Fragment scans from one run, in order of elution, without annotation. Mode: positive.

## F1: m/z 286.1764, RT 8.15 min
strong (>30%): 175.0638 186.0563 188.0691 286.1783
medium (5-30%): 92.0463 118.9725 129.0426 131.0488 132.0430 146.0611 159.0644 160.0614 172.0899 174.0562 184.0733 187.0558 200.0663 245.1352 284.3276
weak (<5%): 144.0452 201.0790 240.1312 284.2086

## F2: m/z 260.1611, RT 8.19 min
strong (>30%): 260.1619
medium (5-30%): 146.0637 147.0679 148.0735 161.0428 172.0810 175.0634 176.0660 181.0841 186.0540 188.0650 202.0829 233.1687
weak (<5%): 162.0555 174.0684 258.1794

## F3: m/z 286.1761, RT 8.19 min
strong (>30%): 175.0593 186.0534 188.0645 286.1793
medium (5-30%): 146.0609 147.0669 158.0558 159.0671 159.8640 162.0555 184.0727 187.0509 199.0678 200.0763 201.0693 202.0886 213.2235 240.2194 265.9991 284.3202

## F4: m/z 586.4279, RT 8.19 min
strong (>30%): 362.1884 418.2479 474.3127 530.3773
medium (5-30%): 171.1375 184.9125 212.0802 282.1425 306.1176 363.1935 419.2534 445.7859 475.3160 486.3851 531.3629 555.3448 582.4810
weak (<5%): 371.2690 373.1772 405.0677 419.1326 543.3633 549.5170 584.5134 584.8987

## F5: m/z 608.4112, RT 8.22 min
strong (>30%): 608.4183
weak (<5%): 211.0329 214.9679 239.0751 272.2000 278.0891 278.2061 299.0595 345.2146 357.0749 362.1638 419.2376 477.3053 484.2655 523.8408 539.3895 559.5143 605.2055 606.0161 606.1514 606.4078 606.8800

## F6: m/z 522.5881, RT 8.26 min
strong (>30%): 149.0527 186.1109 217.0853 268.3021 270.3188 271.3195 296.3431 297.9524 298.3508 351.1497 366.1292 483.3964 519.2556 519.5026 520.4528

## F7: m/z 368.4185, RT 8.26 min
strong (>30%): 368.4222
medium (5-30%): 204.0452 268.2751 366.3243

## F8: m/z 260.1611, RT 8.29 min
strong (>30%): 175.0658
medium (5-30%): 126.0337 130.0583 146.0488 147.0674 159.0657 162.0529 171.0964 172.0816 174.0606 176.0593 184.0733 186.0590 188.0716 200.1075 202.0836 232.0709 258.1480

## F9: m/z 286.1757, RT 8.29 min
strong (>30%): 175.0601 186.0555 286.1793
medium (5-30%): 130.0583 146.0616 147.0674 158.0611 159.0677 176.0724 177.0757 187.0578 188.0696 189.0795 200.0726 202.0836 220.8679 222.1201 284.2137 284.3282

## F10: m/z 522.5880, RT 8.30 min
strong (>30%): 130.1528 270.3213 296.3216 298.3467 385.1783 483.3971
medium (5-30%): 89.0622 518.3853

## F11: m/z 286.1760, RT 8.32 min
strong (>30%): 175.0622 186.0542 286.1785
medium (5-30%): 104.0517 130.0585 132.0432 146.0608 160.0743 162.0562 172.0762 174.0494 176.0605 184.0825 186.1375 187.0625 188.0661 189.0797 200.0592 202.0810 228.1456 229.1094 240.1316 240.2303 244.1287 268.2088 284.2105 284.2966

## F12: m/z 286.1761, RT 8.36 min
strong (>30%): 175.0625 186.0567 286.1781
medium (5-30%): 105.9846 119.0763 146.0602 147.0695 148.0733 156.0905 158.0636 158.9946 174.0514 176.0712 187.0681 188.0744 192.0704 200.0704 203.0806 212.1450 214.0804 216.0997 227.1249 270.1839 284.3202

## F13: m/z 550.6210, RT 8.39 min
strong (>30%): 550.6259
medium (5-30%): 298.3477
weak (<5%): 296.3317 299.3459 300.3497 548.6217

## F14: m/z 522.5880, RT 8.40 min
strong (>30%): 522.5933
medium (5-30%): 158.9625 215.1918 270.3166 298.3405 299.3455 302.7962 385.1768 519.3269
weak (<5%): 120.0381 130.1596 163.1445 184.8777 271.3167 460.1789 479.3116 483.3671 483.4792 484.3906 488.0872 520.3340 520.4605

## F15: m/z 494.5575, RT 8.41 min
strong (>30%): 494.5570
medium (5-30%): 172.1227 226.8081 242.2884 244.8450 268.3014 270.3202 271.3272 347.2419 357.1343 410.2797 491.3173

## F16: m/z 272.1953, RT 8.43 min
strong (>30%): 272.1980
medium (5-30%): 148.0740 159.0691 160.0727 168.0832 171.0964 172.0781 173.0865 175.0680 183.0629 184.0787 185.0756 188.0729 270.1845
weak (<5%): 147.0751 165.0886 169.0846 186.0768 212.0717 270.3109

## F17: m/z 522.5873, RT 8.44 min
strong (>30%): 270.3133 298.3497 519.3965
medium (5-30%): 71.0841 222.1486 271.3243 299.3688 344.8600 384.6906

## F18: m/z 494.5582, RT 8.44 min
strong (>30%): 226.9530 251.1497 270.3250 296.3216 298.3478 341.3298 357.1599 359.1382 369.1240 491.6662

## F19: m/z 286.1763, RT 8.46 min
strong (>30%): 175.0600 186.0551 286.1793
medium (5-30%): 94.0630 118.0703 147.0612 158.0562 159.0639 170.0639 176.0677 184.0804 187.0581 188.0685 189.0738 198.0892 200.0678 201.0759 202.0863 284.3317
weak (<5%): 81.0691 146.0602 155.0734 157.1440 160.0665 162.0559 192.0623 229.1186 284.1689

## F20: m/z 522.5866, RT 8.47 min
strong (>30%): 174.0184 270.3288 286.1833 298.3497 481.3528 499.4195 514.3004
medium (5-30%): 255.8584 266.2806 268.3127 372.8067 473.4007 475.3165 482.3462 483.3827 507.3997 519.2560 519.3868 520.6086

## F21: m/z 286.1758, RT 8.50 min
strong (>30%): 175.0608 286.1795
medium (5-30%): 146.0604 159.0676 174.0521 186.0559 187.0578 188.0666 189.0750 190.0711 201.0665 202.0925 268.1562 269.1696 284.2094 284.3317
weak (<5%): 147.0750 156.0831 176.0931 185.0777 199.0863 200.0726 212.1136 215.0990

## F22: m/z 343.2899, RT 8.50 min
strong (>30%): 240.2307
medium (5-30%): 85.0951 183.1663 226.9049 230.1425 241.2329 244.0187 252.9711 296.2995
weak (<5%): 240.1184 340.4037

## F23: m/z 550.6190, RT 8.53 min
strong (>30%): 298.3475
medium (5-30%): 299.3460 394.4529 515.3127 523.6808
weak (<5%): 174.0941 241.1792 385.4532 468.8212

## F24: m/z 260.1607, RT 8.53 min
strong (>30%): 175.0626 260.1635
medium (5-30%): 146.0607 147.0703 159.0675 162.0478 176.0568 186.0696 188.0727 190.0798
weak (<5%): 172.0815

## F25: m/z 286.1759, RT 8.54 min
strong (>30%): 175.0635 186.0537 286.1770
medium (5-30%): 95.0236 116.0565 140.0718 146.0564 158.0582 159.0627 161.0513 174.0604 188.0727 189.8075 200.0768 201.0788 202.0888 206.1266

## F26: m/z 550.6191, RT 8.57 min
strong (>30%): 550.6274
medium (5-30%): 298.3452
weak (<5%): 71.0841 123.1168 168.9353 184.8957 260.1791 286.1894 288.2250 296.3324 297.3317 299.3457 300.3460 327.3674 413.4763 507.1987 514.5173 547.6131 548.2555 548.9113

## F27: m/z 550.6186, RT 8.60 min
strong (>30%): 550.6262
medium (5-30%): 298.3463
weak (<5%): 74.9343 105.0683 117.9642 166.0317 186.9468 244.1282 299.3460 319.9368 322.9309 362.9167 367.4479 406.4041 430.7224 443.3546 453.9529 460.2215 505.9219 520.8696 531.9108

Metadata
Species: Pseudomonas aeruginosa
Mass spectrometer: microTOF LC
Preparation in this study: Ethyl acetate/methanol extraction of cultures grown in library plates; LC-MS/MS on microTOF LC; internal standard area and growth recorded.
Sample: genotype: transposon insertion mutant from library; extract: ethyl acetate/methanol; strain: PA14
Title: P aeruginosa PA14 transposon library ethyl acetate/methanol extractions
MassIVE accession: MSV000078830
